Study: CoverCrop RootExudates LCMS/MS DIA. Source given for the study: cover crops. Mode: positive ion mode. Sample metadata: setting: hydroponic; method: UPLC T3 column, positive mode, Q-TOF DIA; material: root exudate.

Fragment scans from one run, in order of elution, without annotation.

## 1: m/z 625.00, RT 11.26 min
**TOP** 350.379
**HIGH** 514.499; 351.382
**MID** 515.503; 385.179; 279.094; 276.175; 268.300; 201.047
**LOW** 310.254

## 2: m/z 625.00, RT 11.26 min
**TOP** 350.378
**HIGH** 514.499; 351.382
**MID** 515.502; 385.179; 310.254; 279.094; 276.175; 270.280; 201.047

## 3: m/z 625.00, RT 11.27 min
**TOP** 350.379
**HIGH** 514.499; 385.179; 351.382
**MID** 515.503; 310.254; 279.095; 276.176; 270.280; 201.047

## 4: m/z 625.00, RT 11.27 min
**TOP** 350.378
**HIGH** 514.498; 385.178; 351.382
**MID** 344.331; 310.253; 279.094; 276.175; 270.279; 201.046

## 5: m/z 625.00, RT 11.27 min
**TOP** 385.179; 350.380
**HIGH** 514.501; 344.333; 310.255; 279.094; 270.282; 201.047; 100.076; 98.962

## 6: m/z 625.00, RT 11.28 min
**TOP** 385.178; 350.378
**HIGH** 443.333; 376.318; 344.332; 310.347; 310.252; 279.094; 270.280; 201.047

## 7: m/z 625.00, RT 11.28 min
**TOP** 385.178; 376.319; 350.378; 344.331; 279.094; 201.046
**HIGH** 443.334; 318.280; 310.253; 270.280

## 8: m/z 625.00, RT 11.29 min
**TOP** 385.179; 376.319; 344.331
**HIGH** 443.335; 350.379; 318.281; 310.253; 290.191; 279.094; 201.047

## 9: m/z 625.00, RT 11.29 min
**TOP** 376.318
**HIGH** 443.335; 385.178; 377.323; 344.331; 342.315; 310.253; 290.191; 279.093; 201.046

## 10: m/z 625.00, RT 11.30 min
**TOP** 376.319
**HIGH** 443.335; 385.178; 377.323; 344.331; 310.254; 296.238; 290.191; 279.095; 201.047

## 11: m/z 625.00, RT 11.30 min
**TOP** 376.319
**HIGH** 427.246; 385.179; 377.323; 344.331; 310.252; 290.190; 279.094; 276.175; 201.047

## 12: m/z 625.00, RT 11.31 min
**TOP** 427.246; 376.319
**HIGH** 429.261; 385.178; 344.331; 310.254; 301.142; 290.192; 279.095; 201.047

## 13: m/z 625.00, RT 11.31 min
**TOP** 427.246; 376.319; 344.331; 301.141
**HIGH** 385.178; 310.254; 290.191; 279.095; 276.175; 201.047

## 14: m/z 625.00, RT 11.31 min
**TOP** 427.245; 376.318; 301.142; 279.095
**HIGH** 385.179; 344.331; 310.253; 290.191; 278.101; 201.047

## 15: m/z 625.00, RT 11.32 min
**TOP** 427.245; 301.141; 279.096
**HIGH** 385.179; 376.318; 344.331; 310.253; 278.101; 276.175; 201.047

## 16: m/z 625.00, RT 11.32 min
**TOP** 427.246; 301.141; 279.096; 201.047
**HIGH** 385.180; 364.394; 344.331; 310.253; 278.100; 276.175

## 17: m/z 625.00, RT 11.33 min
**TOP** 427.246; 310.253; 301.142; 279.095; 201.047
**HIGH** 443.334; 364.395; 356.332; 344.332; 276.176

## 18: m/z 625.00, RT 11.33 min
**TOP** 443.334; 427.246; 364.394; 356.332; 344.331; 318.281; 310.253; 301.143; 279.094; 201.047

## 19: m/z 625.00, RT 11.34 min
**TOP** 443.336; 369.299; 364.394; 356.331; 310.253; 308.238; 279.095; 276.176; 201.047; 98.962

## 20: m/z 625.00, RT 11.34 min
**TOP** 443.335; 376.318; 369.299; 310.253; 308.238; 279.095; 201.047
**HIGH** 364.396; 306.281; 98.962

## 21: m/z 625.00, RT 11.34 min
**TOP** 413.324; 376.318; 369.298; 310.254; 279.095; 201.047
**HIGH** 443.334; 308.238; 306.280; 98.962

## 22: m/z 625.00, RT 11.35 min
**TOP** 413.323; 376.319; 369.297; 279.095; 201.046
**HIGH** 457.350; 310.254; 308.238; 284.295; 262.159

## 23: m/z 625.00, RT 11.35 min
**TOP** 413.324; 376.319; 369.298; 279.095; 201.047
**HIGH** 457.350; 364.394; 310.253; 284.295; 284.144

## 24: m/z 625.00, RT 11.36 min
**TOP** 457.350; 413.324; 376.318; 369.298
**HIGH** 501.376; 473.341; 364.393; 284.295; 279.094; 201.047

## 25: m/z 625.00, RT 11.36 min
**TOP** 457.349; 413.324; 369.298
**HIGH** 501.375; 378.409; 376.318; 364.394; 284.295; 279.095; 201.047

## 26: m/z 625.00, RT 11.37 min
**TOP** 457.350; 413.324; 369.297
**HIGH** 501.376; 473.340; 378.410; 364.394; 284.296; 279.095; 201.047

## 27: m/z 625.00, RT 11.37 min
**TOP** 501.377; 457.350; 413.324
**HIGH** 545.402; 473.340; 378.410; 369.298; 364.394; 284.295; 214.217

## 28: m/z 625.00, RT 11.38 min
**TOP** 501.376; 457.350; 413.323
**HIGH** 545.402; 378.409; 369.298; 364.394; 284.295; 279.096; 214.217

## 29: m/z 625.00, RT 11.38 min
**TOP** 501.376; 457.349; 413.324; 214.217
**HIGH** 589.428; 545.402; 378.409; 369.298; 296.296; 278.100

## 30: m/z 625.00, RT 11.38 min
**TOP** 501.376; 457.350; 413.324
**HIGH** 545.402; 378.409; 369.298; 296.295; 279.096; 278.101; 214.217
